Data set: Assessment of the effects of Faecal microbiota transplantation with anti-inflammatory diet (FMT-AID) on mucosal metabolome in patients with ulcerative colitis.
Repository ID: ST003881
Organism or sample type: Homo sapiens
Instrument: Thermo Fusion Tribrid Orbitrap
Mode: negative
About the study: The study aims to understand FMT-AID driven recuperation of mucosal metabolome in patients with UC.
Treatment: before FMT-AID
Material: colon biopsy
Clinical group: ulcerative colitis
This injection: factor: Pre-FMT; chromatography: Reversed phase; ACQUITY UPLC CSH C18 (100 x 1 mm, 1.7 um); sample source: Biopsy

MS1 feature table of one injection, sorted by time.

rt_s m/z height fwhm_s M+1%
307 229.1446 5.7e3 18 -
308 549.0880 4.3e4 57 -
308 483.2188 2.0e4 9 -
308 390.8745 8.7e3 50 -
308 174.9603 7.7e3 12 -
308 420.2507 7.1e3 27 -
308 103.9200 7.0e3 20 -
308 166.9750 5.5e3 20 -
308 153.0556 5.0e3 12 -
310 218.9824 2.5e4 228 -
310 275.8799 2.0e4 192 -
310 216.0878 1.0e4 18 -
310 240.9030 8.6e3 142 -
310 439.8887 6.8e3 34 -
310 139.0147 6.5e3 12 -
310 183.0299 5.8e3 32 -
310 132.0746 5.4e3 9 -
312 263.0093 5.8e4 332 -
312 91.0126 4.5e4 11 -
312 214.0486 3.0e4 244 -
312 251.1039 2.5e4 9 -
312 127.0399 1.8e4 263 -
312 375.8781 1.7e4 169 -
312 354.1309 1.3e4 7 -
312 475.1508 1.1e4 7 -
314 189.0768 3.4e4 11 -
314 146.9232 3.4e4 37 -
314 176.0386 2.9e4 11 -
314 288.1567 2.0e4 12 -
314 149.0277 9.9e3 12 -
314 452.9230 8.5e3 36 -
314 163.0611 8.2e3 68 -
314 137.0355 7.9e3 73 -
314 673.0935 6.2e3 20 -
314 135.9018 5.2e3 20 -
315 329.0816 2.2e4 9 -
315 373.1732 1.1e4 11 -
315 175.0975 9.5e3 9 -
315 480.0680 9.2e3 7 -
315 466.0524 8.4e3 16 -
315 311.8337 7.0e3 27 -
315 315.1676 6.9e3 14 -
317 450.0881 8.2e4 12 18
317 185.0431 5.1e4 9 -
317 316.1516 2.3e4 11 -
317 202.0333 2.3e4 9 -
317 175.0611 2.0e4 16 -
317 512.0588 1.6e4 7 -
317 247.0137 1.4e4 7 -
317 472.0701 1.3e4 9 -
317 389.0687 1.0e4 199 -
317 383.0977 9.7e3 7 -
317 482.0262 8.5e3 7 -
319 245.1144 3.7e4 16 -
319 221.0932 3.5e4 11 -
319 89.0263 1.5e4 14 -
319 337.8884 8.1e3 25 -
319 162.0196 7.2e3 18 -
321 144.0665 7.7e4 378 -
321 365.1356 6.3e4 9 16
321 167.0325 5.0e4 9 -
321 213.0381 3.5e4 9 -
321 235.0202 2.4e4 9 -
321 229.0031 2.2e4 9 -
321 83.0501 1.9e4 11 -
321 101.0606 1.5e4 9 -
321 208.9345 9.3e3 43 -
321 171.9863 7.7e3 69 -
321 201.9062 7.6e3 32 -
321 566.0514 6.2e3 43 -
323 90.9939 4.7e4 30 -
323 462.0671 2.4e4 185 -
323 112.9990 2.0e4 9 -
323 261.0414 1.9e4 7 -
323 259.0138 1.7e4 7 -
323 343.0971 1.5e4 7 -
323 229.1559 1.5e4 11 -
323 218.9970 1.5e4 155 -
323 197.0431 1.2e4 11 -
323 330.2037 1.2e4 14 -
323 346.1622 8.6e3 25 -
323 173.1183 7.8e3 115 -
324 190.0179 5.8e4 93 -
324 588.1102 5.0e4 68 23
324 394.0107 4.6e4 9 -
324 401.0282 4.2e4 9 -
324 348.0053 3.6e4 9 -
324 393.1782 2.8e4 9 -
324 407.0451 2.6e4 9 -
324 469.0156 2.3e4 9 -
324 628.0704 2.2e4 142 -
324 461.9983 2.0e4 7 -
324 443.9932 1.9e4 7 -
324 351.0135 1.9e4 7 -
324 537.0030 1.2e4 7 -
324 235.1089 1.1e4 7 -
324 395.1573 1.0e4 14 -
324 274.9958 8.6e3 30 -
324 550.1036 8.0e3 41 -
324 284.9913 6.8e3 27 -
